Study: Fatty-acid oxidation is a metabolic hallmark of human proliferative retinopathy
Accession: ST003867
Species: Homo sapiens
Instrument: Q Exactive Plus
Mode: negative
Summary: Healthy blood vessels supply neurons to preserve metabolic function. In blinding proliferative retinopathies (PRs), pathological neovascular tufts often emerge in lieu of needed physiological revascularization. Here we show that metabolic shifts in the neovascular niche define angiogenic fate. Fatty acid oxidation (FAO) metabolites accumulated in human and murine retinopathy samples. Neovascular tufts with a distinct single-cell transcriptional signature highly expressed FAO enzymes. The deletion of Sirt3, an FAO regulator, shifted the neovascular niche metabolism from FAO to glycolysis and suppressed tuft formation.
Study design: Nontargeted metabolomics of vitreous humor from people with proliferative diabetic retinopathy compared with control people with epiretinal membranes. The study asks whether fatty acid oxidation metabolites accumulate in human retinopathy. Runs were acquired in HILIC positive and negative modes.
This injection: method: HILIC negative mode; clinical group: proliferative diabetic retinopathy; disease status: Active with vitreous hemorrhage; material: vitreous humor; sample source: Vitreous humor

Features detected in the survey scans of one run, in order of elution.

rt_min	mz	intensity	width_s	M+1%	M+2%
6.16	87.009	7.0e5	2	6	-
6.16	172.950	1.5e5	7	-	-
6.16	239.017	1.6e6	5	-	-
6.16	119.017	4.5e5	7	-	-
6.16	120.013	3.7e5	3	-	-
6.16	260.998	1.4e5	5	-	-
6.17	241.012	1.4e5	5	-	-
6.18	76.970	1.4e6	2	-	-
6.18	120.013	3.4e5	2	-	-
6.20	99.006	9.4e5	4	-	-
6.20	141.012	1.6e5	5	-	-
6.22	87.009	6.3e5	5	-	-
6.22	119.017	4.1e5	4	-	-
6.25	177.040	8.5e5	14	-	-
6.25	172.951	1.5e5	8	-	-
6.25	492.286	1.3e5	47	-	-
6.26	390.255	3.2e5	138	-	-
6.27	155.002	1.7e6	3	-	-
6.27	99.006	8.6e5	3	2	-
6.27	467.302	2.2e5	106	-	-
6.27	141.012	1.7e5	7	-	-
6.27	172.952	1.3e5	3	-	-
6.27	116.072	1.8e5	211	-	-
6.29	119.017	4.6e5	7	-	-
6.30	108.996	1.1e6	2	-	-
6.31	155.002	1.6e6	2	-	-
6.33	172.950	1.4e5	4	-	-
6.33	175.051	1.6e5	13	-	-
6.33	175.037	1.5e5	2	-	-
6.34	488.287	1.4e5	14	-	-
6.35	99.006	8.6e5	5	-	-
6.35	141.012	1.4e5	6	-	-
6.35	519.333	1.4e5	71	-	-
6.36	127.001	4.0e5	6	-	-
6.37	108.996	1.2e6	6	-	-
6.37	99.006	8.2e5	6	-	-
6.37	175.035	1.7e5	8	-	-
6.37	115.004	1.4e5	3	-	-
6.37	175.037	1.2e5	2	-	-
6.37	425.292	3.8e5	202	-	-
6.38	105.019	8.8e5	7	-	-
6.38	141.011	1.6e5	11	-	-
6.38	172.951	1.6e5	5	-	-
6.40	202.054	1.5e5	88	-	-
6.40	155.002	1.7e6	2	-	-
6.41	115.004	1.4e5	4	-	-
6.42	172.951	1.7e5	6	-	-
6.42	116.929	4.5e5	49	-	-
6.43	449.292	2.7e5	147	-	-
6.43	442.271	1.3e5	23	-	-
6.43	175.036	1.7e5	4	-	-
6.43	599.381	1.5e5	63	46	-
6.43	212.089	1.4e5	30	-	-
6.44	108.996	1.3e6	7	-	-
6.45	141.022	1.7e5	14	-	-
6.46	127.001	4.4e5	36	-	-
6.48	172.951	1.7e5	6	-	-
6.48	119.017	4.2e5	4	-	-
6.48	115.004	1.8e5	4	-	-
6.48	291.102	1.7e5	109	-	-
6.48	494.320	1.4e5	36	-	-
6.48	177.040	8.6e5	20	-	-
6.48	175.051	1.7e5	12	-	-
6.49	77.970	1.3e5	78	-	-
6.50	172.951	1.9e5	7	-	-
6.50	141.011	1.6e5	6	-	-
6.52	451.307	1.3e5	43	-	-
6.52	76.970	1.4e6	1	-	-
6.52	172.952	1.4e5	2	-	-
6.52	364.239	2.6e5	145	-	-
6.53	433.297	1.3e6	177	-	-
6.53	175.035	1.9e5	9	-	-
6.55	115.004	1.8e5	4	-	-
6.55	99.006	8.0e5	6	-	-
6.55	119.017	4.2e5	8	-	-
6.56	175.036	1.6e5	7	-	-
6.57	99.006	7.0e5	5	-	-
6.57	493.318	4.7e5	128	-	-
6.57	99.006	7.0e5	1	-	-
6.57	212.061	1.3e5	7	-	-
6.58	76.970	1.4e6	1	-	-
6.58	108.996	1.2e6	5	-	-
6.59	142.020	8.3e5	9	-	-
6.59	175.051	1.7e5	7	-	-
6.59	141.023	1.5e5	9	-	-
6.59	71.014	1.3e5	2	-	-
6.60	76.970	1.6e6	2	-	-
6.60	116.929	4.2e5	8	-	-
6.60	115.004	2.1e5	4	-	-
6.62	172.951	1.9e5	4	-	-
6.62	175.035	1.6e5	8	-	-
6.62	141.012	1.3e5	7	-	-
6.64	172.951	1.9e5	5	-	-
6.64	177.040	8.4e5	4	-	-
6.64	175.037	1.7e5	2	-	-
6.65	76.970	1.6e6	2	-	-
6.65	105.019	8.9e5	11	-	-
6.65	99.006	6.9e5	3	-	-
6.69	105.019	8.6e5	4	-	-
6.69	108.996	1.3e6	4	-	-
6.69	512.331	4.3e5	120	-	-
6.69	194.906	4.0e5	74	-	-
6.69	172.951	1.9e5	8	-	-
6.69	175.036	1.7e5	3	-	-
6.69	487.284	1.2e5	42	-	-
6.70	240.001	1.3e5	5	-	-
6.70	175.051	1.4e5	7	-	-
6.73	175.051	1.5e5	10	-	-
6.73	99.006	6.5e5	4	-	-
6.73	142.021	6.5e5	1	-	-
6.73	172.952	1.6e5	3	-	-
6.74	108.996	1.1e6	1	-	-
6.76	116.929	4.2e5	31	-	-
6.76	201.965	1.9e5	4	-	-
6.76	177.040	8.6e5	20	-	-
6.76	115.004	2.7e5	8	-	-
6.76	76.970	1.6e6	2	-	-
6.77	617.350	1.4e5	11	-	-
6.77	108.996	1.1e6	3	-	-
6.78	172.951	1.9e5	4	-	-
6.79	105.019	8.9e5	3	-	-
6.79	476.339	1.5e5	100	-	-
6.79	119.017	4.4e5	9	-	-
6.80	108.996	1.1e6	2	-	-
6.83	108.996	1.0e6	2	-	-
6.83	142.999	1.7e5	2	-	-
6.83	115.004	3.4e5	4	-	-
6.83	313.042	2.3e5	116	-	-
6.83	175.036	1.6e5	8	-	-
6.84	119.017	4.1e5	7	-	-
6.84	121.030	1.7e5	26	-	-
6.86	108.996	9.6e5	2	-	-
6.86	172.952	1.8e5	6	-	-
6.86	142.021	6.0e5	2	-	-
6.88	108.996	9.7e5	2	-	-
6.88	175.037	1.6e5	4	-	-
6.88	369.105	1.3e5	23	-	-
6.89	175.051	1.6e5	4	-	-
6.89	258.062	1.3e5	5	-	-
6.90	115.004	5.4e5	3	-	-
6.90	175.036	1.8e5	12	-	-
6.91	105.019	8.2e5	3	-	-
6.92	99.006	5.7e5	5	-	-
6.92	175.050	1.6e5	5	-	-
6.92	141.023	1.3e5	2	-	-
6.92	202.072	1.8e5	5	-	-
6.93	201.077	1.2e5	10	-	-
6.95	175.035	1.7e5	3	-	-
6.97	188.057	1.1e6	5	10	-
6.97	554.372	2.1e5	83	-	-
6.97	105.019	8.5e5	4	-	-
6.98	175.051	1.4e5	6	-	-
6.98	108.996	1.0e6	7	-	-
6.98	205.072	4.2e5	7	-	-
6.98	119.017	4.0e5	8	-	-
6.99	172.964	2.0e5	15	-	-
7.00	115.004	9.3e5	2	-	-
7.00	189.077	2.4e5	6	-	-
7.01	212.065	3.7e5	86	-	-
7.01	172.950	2.3e5	16	-	-
7.01	175.035	1.6e5	6	-	-
7.01	194.013	2.3e5	4	-	-
7.02	172.966	2.6e5	75	-	-
7.02	187.061	2.5e5	10	-	-
7.02	175.051	1.9e5	13	-	-
7.02	218.067	1.3e5	5	-	-
7.02	141.023	1.2e5	7	-	-
7.02	115.004	9.0e5	1	-	-
7.03	105.019	8.7e5	4	-	-
7.03	99.006	5.4e5	12	-	-
7.03	117.019	2.8e5	14	-	-
7.03	486.316	1.7e5	135	-	-
7.04	115.004	1.2e6	2	-	-
7.04	155.947	5.5e5	81	-	-
7.04	142.999	1.8e5	3	-	-
7.04	143.071	1.5e5	5	-	-
7.04	334.144	1.3e5	98	-	-
7.04	172.951	2.6e5	13	-	-
7.04	175.036	1.8e5	12	-	-
7.05	173.046	3.4e5	9	22	-
7.05	142.999	1.4e5	1	-	-
7.05	175.052	1.7e5	4	-	-
7.06	156.030	2.0e5	6	-	-
7.06	243.160	1.8e5	9	-	-
7.06	130.051	8.7e5	6	6	-
7.07	114.020	2.9e5	5	-	-
7.07	201.113	1.3e5	7	-	-
7.07	145.051	6.4e5	2	-	-
7.07	131.035	4.2e5	2	-	-
7.07	88.040	2.7e5	5	-	-
7.08	159.066	4.0e5	7	6	-
7.08	101.024	2.5e5	9	-	-
7.08	99.045	4.1e5	5	-	-
7.08	173.082	2.6e5	7	-	-
7.08	115.004	9.8e5	2	-	-
7.08	142.998	1.5e5	2	-	-
7.09	187.098	4.4e5	7	11	-
7.09	162.049	2.8e5	5	-	-
7.10	76.970	1.6e6	2	-	-
7.10	191.020	1.9e5	5	-	-
